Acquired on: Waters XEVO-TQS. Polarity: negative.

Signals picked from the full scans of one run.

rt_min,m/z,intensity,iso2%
13.66,205.375,2.3e6,-
13.66,193.019,1.9e6,-
13.70,298.970,2.8e6,-
13.70,174.901,2.0e6,-
13.75,217.603,2.4e6,-
13.75,225.477,2.2e6,-
13.75,146.539,2.2e6,-
13.75,221.444,1.8e6,-
13.79,169.779,2.5e6,-
13.79,221.892,2.4e6,-
13.79,298.458,2.4e6,-
13.79,269.202,2.1e6,-
13.79,204.159,1.8e6,-
13.83,298.650,3.2e6,-
13.83,169.651,2.2e6,-
13.83,218.051,2.2e6,-
13.83,217.923,2.1e6,-
13.88,299.162,2.7e6,-
13.88,269.074,2.3e6,-
13.88,280.853,2.2e6,-
13.88,364.715,1.9e6,-
13.88,192.955,1.9e6,-
13.88,313.182,1.7e6,-
13.92,298.586,3.1e6,-
13.92,269.010,2.8e6,-
13.92,326.561,2.5e6,-
13.97,214.274,2.8e6,-
13.97,127.909,2.6e6,-
13.97,326.690,1.8e6,-
14.01,215.170,2.3e6,-
14.01,341.413,2.2e6,-
14.01,127.845,2.1e6,-
14.05,340.453,2.7e6,-
14.05,327.266,2.1e6,-
14.05,205.311,2.0e6,-
14.10,326.498,3.6e6,-
14.10,221.764,2.9e6,-
14.10,327.074,2.1e6,-
14.10,298.330,1.9e6,-
14.14,337.252,2.9e6,-
14.14,218.115,2.5e6,-
14.14,179.511,2.3e6,-
14.14,157.167,2.1e6,-
14.19,217.859,2.8e6,-
14.19,174.837,2.8e6,-
14.19,201.022,2.7e6,-
14.19,61.451,2.4e6,-
14.19,365.035,2.0e6,-
14.19,326.818,1.8e6,-
14.23,298.714,3.0e6,-
14.23,327.202,2.9e6,-
14.23,337.316,2.0e6,-
14.27,135.079,2.8e6,-
14.27,256.911,1.5e6,-
14.32,205.375,2.2e6,-
14.36,192.955,3.2e6,-
14.36,134.823,2.5e6,-
14.36,175.029,2.0e6,-
14.36,134.759,2.0e6,-
14.41,380.911,2.5e6,-
14.41,178.422,2.5e6,-
14.41,252.877,2.4e6,-
14.41,179.895,2.4e6,-
14.41,160.688,2.1e6,-
14.45,312.670,2.3e6,-
14.45,218.179,2.2e6,-
14.54,225.989,2.6e6,-
14.58,147.179,2.7e6,-
14.58,336.804,2.2e6,-
14.58,134.887,2.2e6,-
14.58,174.965,2.1e6,-
14.58,172.980,2.0e6,-
14.58,193.083,2.0e6,-
14.62,327.330,2.9e6,-
14.62,169.779,2.2e6,-
14.67,151.405,2.3e6,-
14.71,217.923,2.0e6,-
14.76,206.207,2.9e6,-
